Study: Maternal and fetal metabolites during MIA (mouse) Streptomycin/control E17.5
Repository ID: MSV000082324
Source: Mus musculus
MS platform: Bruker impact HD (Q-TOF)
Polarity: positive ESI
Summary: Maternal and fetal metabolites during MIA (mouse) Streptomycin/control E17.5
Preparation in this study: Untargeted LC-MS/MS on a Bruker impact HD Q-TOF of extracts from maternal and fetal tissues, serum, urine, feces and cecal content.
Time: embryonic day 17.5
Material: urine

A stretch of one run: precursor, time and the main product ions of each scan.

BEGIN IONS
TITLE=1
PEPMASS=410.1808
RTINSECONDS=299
113.0254 2
145.0941 2
159.0296 2
160.1128 2
173.0971 2
188.1103 3
189.0967 2
189.1284 8
190.0844 4
217.1227 6
218.1164 13
219.1297 2
231.1032 2
233.1402 2
234.1489 59
235.1269 2
235.1528 7
276.1701 4
281.1277 2
284.1210 2
284.1392 2
351.0956 2
366.9706 2
367.1842 2
387.0385 2
389.4528 2
394.1523 7
410.1804 100
END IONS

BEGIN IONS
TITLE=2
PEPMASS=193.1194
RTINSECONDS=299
135.0435 9
141.0230 4
142.9746 5
170.9727 6
170.9997 5
175.0962 6
177.0756 5
183.0238 4
190.0470 6
193.1178 100
END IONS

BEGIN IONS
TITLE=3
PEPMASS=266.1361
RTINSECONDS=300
83.0200 6
93.0576 10
107.0852 9
119.0862 5
131.0810 7
136.0632 7
144.9955 5
149.0332 5
154.9375 5
170.9707 15
175.1079 9
191.0900 6
193.1915 7
201.1329 7
205.1274 11
220.1228 4
222.1473 6
229.0249 4
241.9648 6
242.0293 7
243.1031 6
247.1299 8
250.0033 6
253.0511 10
253.1421 7
266.1330 100
END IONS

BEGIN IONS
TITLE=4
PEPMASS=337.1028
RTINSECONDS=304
120.0881 5
133.0275 8
139.0290 8
145.1042 8
147.1167 6
148.1091 6
162.9994 8
192.0874 6
193.0085 6
194.2385 11
199.0937 6
234.0437 6
264.0570 5
267.0940 5
268.1277 3
275.8793 6
279.1212 6
279.1907 9
280.0994 6
281.2251 4
283.1716 5
296.0639 6
301.1796 4
319.1297 4
319.2302 8
335.0269 10
335.1140 17
335.2132 3
335.2571 6
337.1033 100
END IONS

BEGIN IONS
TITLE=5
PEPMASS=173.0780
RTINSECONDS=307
97.0062 6
97.9928 5
115.9608 8
122.0180 15
132.0047 14
137.0152 7
148.0189 7
148.9770 7
149.9408 12
150.0155 46
150.0885 16
168.0229 4
169.9487 4
173.0777 100
END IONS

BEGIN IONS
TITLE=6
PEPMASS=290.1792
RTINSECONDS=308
77.0051 34
85.0277 8
85.0645 12
94.0309 100
95.0783 8
121.0605 16
128.8970 9
131.9830 10
144.1053 5
149.9952 16
169.1212 8
182.1242 9
187.1190 14
197.1023 8
206.9669 7
211.1541 8
212.0940 10
216.9731 8
219.9680 10
226.1540 5
228.1588 19
229.1366 9
244.1140 5
246.8994 6
253.1884 6
256.0955 9
259.1724 14
270.0767 6
271.1969 10
274.1383 8
275.1246 5
288.2165 22
END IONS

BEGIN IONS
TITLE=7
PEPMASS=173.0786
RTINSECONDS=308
83.0480 8
132.0038 29
149.0230 12
150.0127 63
151.9400 9
173.0784 100
END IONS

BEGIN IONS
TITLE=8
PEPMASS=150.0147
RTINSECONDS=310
104.0085 14
110.9493 9
131.9291 9
145.0731 25
150.0151 100
END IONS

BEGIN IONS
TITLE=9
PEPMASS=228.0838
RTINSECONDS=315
95.0498 10
97.9625 9
98.9762 17
101.9714 8
113.0160 9
116.9854 9
121.0599 7
123.0822 9
127.0359 10
128.9884 12
131.9744 16
134.9933 8
135.0775 64
136.0724 8
136.0861 9
143.0887 9
147.0000 13
155.0018 8
158.9973 7
159.9951 8
171.0139 10
173.0519 10
177.0068 31
179.0573 11
181.0859 100
182.0918 27
186.9521 11
193.0815 11
195.1225 12
200.0528 51
201.0687 16
204.9666 19
205.0992 8
206.9927 8
209.0561 57
211.1333 8
END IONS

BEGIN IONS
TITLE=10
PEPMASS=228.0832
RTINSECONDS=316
98.9774 12
109.0638 7
110.9627 6
128.9830 10
135.0817 32
136.0829 7
139.0755 6
158.9919 19
161.0347 8
163.9456 7
165.0062 10
177.0076 54
179.0241 6
179.0501 6
181.0852 63
182.0894 14
186.0510 9
186.9585 6
191.0901 7
199.0401 5
200.0537 100
200.2517 12
209.0607 29
228.0816 16
END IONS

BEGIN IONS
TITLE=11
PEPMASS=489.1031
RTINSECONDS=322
169.0466 7
180.0064 21
195.0271 93
196.0226 8
208.0021 8
219.0997 7
220.8982 9
238.0822 7
240.0212 8
280.0775 7
309.1288 8
313.0667 100
313.1382 11
314.0805 21
315.0756 9
318.9887 7
321.0715 13
325.1436 8
341.1067 10
353.1156 8
373.1694 16
375.1806 8
376.1861 8
401.1621 19
419.1724 10
420.1797 10
428.0082 7
429.0856 9
447.1829 10
465.1827 23
466.1847 15
466.9756 8
479.1726 9
481.1750 12
483.1962 23
487.1144 8
END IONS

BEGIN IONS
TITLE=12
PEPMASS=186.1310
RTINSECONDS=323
80.9466 11
95.0141 13
98.9871 21
127.0955 6
145.0014 10
145.0999 15
155.9734 10
161.9694 16
162.9627 5
162.9993 12
163.1160 100
164.1247 17
172.0755 8
179.9576 9
181.0043 31
181.0880 13
181.1253 37
186.1329 48
END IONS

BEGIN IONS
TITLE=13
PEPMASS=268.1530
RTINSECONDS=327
104.8804 6
145.1017 9
147.0772 8
157.9810 5
190.1045 11
191.0521 5
197.0372 8
199.0597 8
205.1633 6
209.0117 7
232.1402 7
233.0673 8
239.1311 9
240.1138 6
244.1019 5
251.1703 9
258.1050 6
266.1509 8
268.1490 100
END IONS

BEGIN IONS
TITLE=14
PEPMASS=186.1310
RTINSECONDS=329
83.0874 9
84.9588 11
85.1028 6
89.0403 6
93.0401 10
109.0229 7
118.9418 5
127.0931 14
136.0347 11
136.0532 8
139.1098 6
143.0139 10
143.9612 10
144.9929 13
145.1035 22
162.0059 8
163.0038 6
163.0398 8
163.0866 5
163.1144 100
163.9388 9
164.1191 15
176.0512 6
181.0132 20
181.1269 39
182.1260 8
186.1272 71
END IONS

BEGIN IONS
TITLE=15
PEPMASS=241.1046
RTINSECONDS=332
84.9606 19
107.0479 10
111.1156 9
137.0984 9
138.9846 7
151.0353 11
156.1404 7
156.9639 9
165.1311 12
183.1501 22
198.0951 9
198.1879 11
202.0820 11
218.0739 8
229.7928 12
241.1046 100
END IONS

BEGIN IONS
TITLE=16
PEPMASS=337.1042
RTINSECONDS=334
105.0678 11
135.0033 7
135.9691 8
143.0281 9
156.0423 12
158.9232 8
158.9620 6
169.0903 5
174.8950 8
195.1145 20
201.0884 11
213.1278 9
214.0596 14
222.9762 8
232.0345 5
235.8690 16
250.9451 19
258.9711 21
261.1534 13
264.9349 12
277.0343 8
278.9076 7
280.2272 8
306.1058 8
335.1534 14
335.2062 18
335.3221 8
337.1019 100
END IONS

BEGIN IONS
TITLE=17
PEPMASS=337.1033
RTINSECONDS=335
83.0867 10
156.0182 9
156.8918 5
158.9587 10
159.1054 12
175.2056 9
183.0442 5
202.0148 12
212.0336 12
216.0217 6
248.1757 10
249.9624 9
250.1248 10
266.9746 11
277.0253 5
277.1788 7
285.0744 6
287.1560 5
296.8563 8
297.9585 10
300.3665 13
301.1851 13
315.0682 7
320.2058 7
321.9985 14
335.1654 9
337.1072 100
END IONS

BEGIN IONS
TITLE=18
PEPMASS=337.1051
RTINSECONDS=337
89.0621 7
100.9855 6
141.0221 8
158.9460 5
161.1001 8
162.9586 5
183.0422 4
190.1370 6
254.0384 6
256.0091 4
260.1155 5
268.9210 8
288.1681 11
292.9132 6
294.1272 5
301.1403 4
319.1501 5
319.2433 5
331.2088 8
334.8095 5
335.0334 4
335.2172 14
335.2637 6
337.1033 100
END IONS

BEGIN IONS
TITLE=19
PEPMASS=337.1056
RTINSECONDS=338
83.0213 7
85.0968 8
89.0626 8
90.9782 12
130.0907 7
133.0969 9
135.0032 7
144.9861 16
158.9590 6
177.1153 8
194.9494 9
201.0907 6
225.8916 4
233.1175 11
239.9991 12
249.0802 7
250.9225 11
250.9502 11
252.9971 5
255.0543 7
261.9384 10
264.9023 9
265.1335 7
266.0813 10
267.1424 8
277.9431 8
279.2356 7
285.1466 7
314.9397 7
335.2289 22
337.1051 100
END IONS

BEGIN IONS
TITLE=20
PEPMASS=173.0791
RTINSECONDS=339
97.9934 7
122.0193 15
122.1558 5
132.0031 25
148.9359 6
149.9351 5
150.0144 78
150.1967 5
163.0724 11
167.9176 14
169.9523 11
173.0798 100
END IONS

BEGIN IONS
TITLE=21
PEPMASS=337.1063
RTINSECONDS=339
84.9553 6
103.0448 6
153.0528 9
153.0673 9
162.0587 9
163.0726 7
183.0452 11
204.1349 3
206.9734 8
223.0393 7
235.1396 7
250.9238 7
255.0574 5
259.9535 9
272.1485 7
276.9296 5
278.1356 5
279.1486 6
279.2632 3
283.0861 5
284.9844 5
292.9134 7
306.1403 5
317.1692 6
318.1531 6
321.2416 7
335.2195 4
337.1015 100
END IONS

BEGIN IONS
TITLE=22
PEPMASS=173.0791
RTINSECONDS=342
76.0435 10
90.9029 7
122.0247 9
124.0521 11
126.0529 10
132.0028 22
150.0134 83
154.9456 8
160.0513 17
162.0722 14
167.9457 12
173.0800 100
END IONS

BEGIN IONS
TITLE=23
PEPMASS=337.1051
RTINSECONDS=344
126.1265 8
150.0889 10
157.1222 6
161.0299 12
169.1967 5
171.0255 6
188.0240 6
220.1347 6
228.1307 6
229.0194 8
240.9894 6
242.8876 4
249.1064 8
250.9334 6
251.0863 5
252.9648 7
257.0327 7
258.1383 5
259.1724 8
264.0067 6
268.9130 4
275.1223 5
275.1506 5
276.1298 5
279.1839 6
292.0244 7
292.9570 5
295.0157 4
296.0347 6
308.1219 13
315.1487 7
318.1774 4
318.2927 5
335.1814 8
335.2315 14
337.1024 100
END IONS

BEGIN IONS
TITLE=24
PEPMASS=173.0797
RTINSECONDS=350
114.0630 10
118.9806 9
122.0224 12
131.0688 7
131.9277 7
132.0033 18
141.0665 8
149.9249 6
149.9618 9
149.9921 8
150.0159 60
163.1168 8
173.0794 100
END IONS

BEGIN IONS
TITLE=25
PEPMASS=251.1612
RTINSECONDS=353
140.0142 11
170.9549 9
181.0115 9
209.0331 10
222.0918 7
227.0104 15
230.1184 10
251.1637 100
END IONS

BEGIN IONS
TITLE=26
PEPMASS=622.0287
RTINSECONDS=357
80.9483 8
113.0481 8
141.0061 5
145.1030 6
194.9973 7
225.9314 5
226.9309 6
227.9291 6
245.9379 8
270.2921 7
291.9285 7
304.9727 5
306.8229 5
314.9149 7
315.0312 7
331.9485 6
337.1113 8
340.9832 6
366.8969 6
400.2123 6
420.9402 9
427.2170 6
428.8085 5
441.8352 6
452.1982 5
472.7754 6
480.8119 7
487.1242 5
502.9133 6
522.9308 6
544.8270 5
575.3394 5
579.8564 6
599.0696 7
603.0052 7
622.0301 100
END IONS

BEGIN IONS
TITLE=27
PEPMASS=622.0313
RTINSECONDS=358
87.0427 6
98.9801 6
145.0660 8
173.0966 7
202.9751 6
205.9713 8
227.9339 5
247.9330 7
271.9136 6
280.9337 6
290.8809 5
291.9399 5
296.8764 7
300.9525 6
351.9852 9
380.9662 5
395.0941 6
411.9010 7
411.9745 5
418.9882 5
451.0779 8
458.8979 7
459.1347 6
475.9754 6
478.0058 6
484.1223 6
504.8120 6
524.0259 5
527.1360 7
532.1211 5
539.1769 5
540.0077 13
541.0003 5
563.9768 5
605.3274 7
622.0260 100
END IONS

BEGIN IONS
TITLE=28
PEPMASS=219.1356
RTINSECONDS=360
84.0263 5
98.9856 5
105.0337 10
123.1179 6
158.1557 20
158.9563 6
186.1134 7
195.0543 11
215.0032 4
219.1353 100
END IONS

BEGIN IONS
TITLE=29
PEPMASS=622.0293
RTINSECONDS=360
162.9089 8
191.9625 8
211.9675 9
223.1282 8
225.9933 9
235.1259 7
253.1114 8
269.9303 9
270.0016 8
310.9549 8
337.0923 7
341.2665 8
348.9188 7
349.9612 9
353.9593 8
374.9115 7
379.9974 9
383.0516 8
384.1618 10
422.9617 10
426.0225 12
442.0074 7
451.8010 8
476.0026 6
488.6786 8
512.9258 9
520.8235 9
522.9043 6
530.8696 8
540.0090 9
542.0023 8
558.0189 17
566.5267 9
585.1302 7
600.0976 7
622.0281 100
END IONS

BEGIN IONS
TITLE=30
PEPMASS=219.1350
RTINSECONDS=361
132.0052 8
136.9610 8
149.9966 9
159.0225 8
159.1548 7
177.0255 10
194.9357 5
195.0453 11
201.1326 10
211.0289 7
219.1374 100
END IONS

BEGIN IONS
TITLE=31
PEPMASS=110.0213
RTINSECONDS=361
86.0072 16
86.0252 19
87.0034 100
96.0129 12
99.0141 10
105.0122 22
107.0127 19
END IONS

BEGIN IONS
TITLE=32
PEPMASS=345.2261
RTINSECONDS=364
76.0759 8
80.9453 9
82.9450 6
95.0515 8
133.0996 6
163.0692 6
163.1537 12
177.0586 6
193.9240 8
212.0721 8
217.1144 9
220.1355 7
236.1581 7
241.1816 7
262.9748 9
264.0529 11
283.1688 8
293.9919 7
300.9070 7
302.9038 7
302.9521 7
308.1921 8
314.0537 12
324.1045 8
325.2472 10
326.0962 5
327.1922 6
332.4111 4
335.1875 4
345.2251 100
END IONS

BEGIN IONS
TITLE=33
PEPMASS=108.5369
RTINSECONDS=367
86.0070 31
87.0011 100
96.0082 69
98.0119 41
END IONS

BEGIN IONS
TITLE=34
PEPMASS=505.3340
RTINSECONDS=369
82.9472 3
108.0474 5
186.9928 4
232.0533 3
233.1492 3
234.9931 3
239.1220 4
258.9954 3
295.9910 3
304.9393 3
311.0010 3
311.0999 3
329.0840 4
332.2142 2
336.8829 2
356.0766 3
370.8514 2
372.7618 4
374.0914 3
377.1219 3
385.0789 2
400.8700 3
412.8074 2
413.1322 3
417.2798 2
423.9966 4
442.9865 2
444.0838 3
446.9092 2
453.2969 3
460.9964 5
501.0712 3
503.3005 2
503.3601 12
503.4025 3
505.3341 100
END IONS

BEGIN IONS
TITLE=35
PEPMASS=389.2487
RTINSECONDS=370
80.9496 13
83.0162 6
139.0822 6
171.9854 7
196.8978 6
209.0760 8
212.0249 6
213.0118 6
228.9548 8
234.9090 4
239.0955 6
257.0425 10
267.8842 10
271.8714 7
283.8604 6
288.0932 8
288.9118 9
293.0422 7
295.8918 7
317.9340 6
331.0854 6
342.0296 10
384.8494 8
387.2216 8
389.2522 100
END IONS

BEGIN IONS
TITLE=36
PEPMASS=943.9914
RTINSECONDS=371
84.0474 9
120.0825 8
143.0531 8
160.0758 7
201.1182 7
213.1223 8
228.1715 6
264.1491 11
268.1717 7
337.1489 8
338.8372 6
354.1746 6
375.2434 6
383.2050 7
462.7858 6
464.8956 10
476.2194 8
533.0558 7
570.7574 6
644.8965 6
646.9827 7
671.8931 9
702.9608 6
712.3154 9
731.1879 6
762.2430 9
762.3356 7
784.9329 6
827.4097 7
850.4720 7
850.8045 6
875.4896 7
875.6696 7
926.1059 7
934.0503 11
944.0030 100
END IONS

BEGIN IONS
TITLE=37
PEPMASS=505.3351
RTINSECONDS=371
222.0400 8
249.1431 13
250.1342 12
257.0152 11
260.9510 9
261.1540 10
288.9174 11
332.9328 15
341.9526 8
365.8636 18
380.9595 14
382.8449 8
402.9016 10
402.9534 9
403.1171 6
429.8786 8
430.4588 8
433.1728 9
436.7779 8
444.9595 10
478.5139 14
483.9717 8
501.0099 5
502.4614 9
503.3724 11
505.3391 100
END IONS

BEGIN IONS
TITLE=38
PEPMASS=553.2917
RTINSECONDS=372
85.0282 10
118.0698 6
133.9712 10
144.1021 6
166.0854 5
183.1102 5
201.1671 5
205.1220 5
223.0356 6
229.1562 6
268.1836 5
269.9672 5
274.1160 9
293.0343 5
316.8850 5
319.2379 5
343.2601 5
407.9050 7
434.9473 5
435.9643 5
451.4855 5
452.9806 8
482.9883 5
490.9791 5
497.1097 5
511.9235 6
518.5001 7
519.4958 5
526.9958 7
528.5185 5
531.5033 5
536.5979 5
538.0516 7
539.5228 8
550.3058 6
553.2939 100
END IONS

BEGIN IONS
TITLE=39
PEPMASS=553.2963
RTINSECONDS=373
76.0294 7
92.9439 7
144.1018 11
145.1024 5
176.9925 7
207.0660 10
230.1214 6
244.1502 6
247.9303 8
267.1304 7
268.1805 6
291.0264 5
317.1235 5
331.1870 9
362.6963 8
362.8746 9
407.8956 8
414.9345 6
434.9505 9
436.4547 7
468.9562 6
469.1534 7
469.8392 6
471.5627 9
481.9501 8
492.0746 6
512.9061 8
515.9617 7
522.0370 7
526.9940 12
527.4966 11
527.9656 6
535.9821 6
537.4933 6
538.4990 7
553.2988 100
END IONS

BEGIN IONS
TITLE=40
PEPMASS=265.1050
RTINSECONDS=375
154.9826 7
157.0185 6
162.9996 8
181.0120 12
208.0773 5
219.0195 4
223.0356 12
233.9496 8
241.0963 7
248.1923 7
251.9776 8
263.1563 7
265.1034 100
END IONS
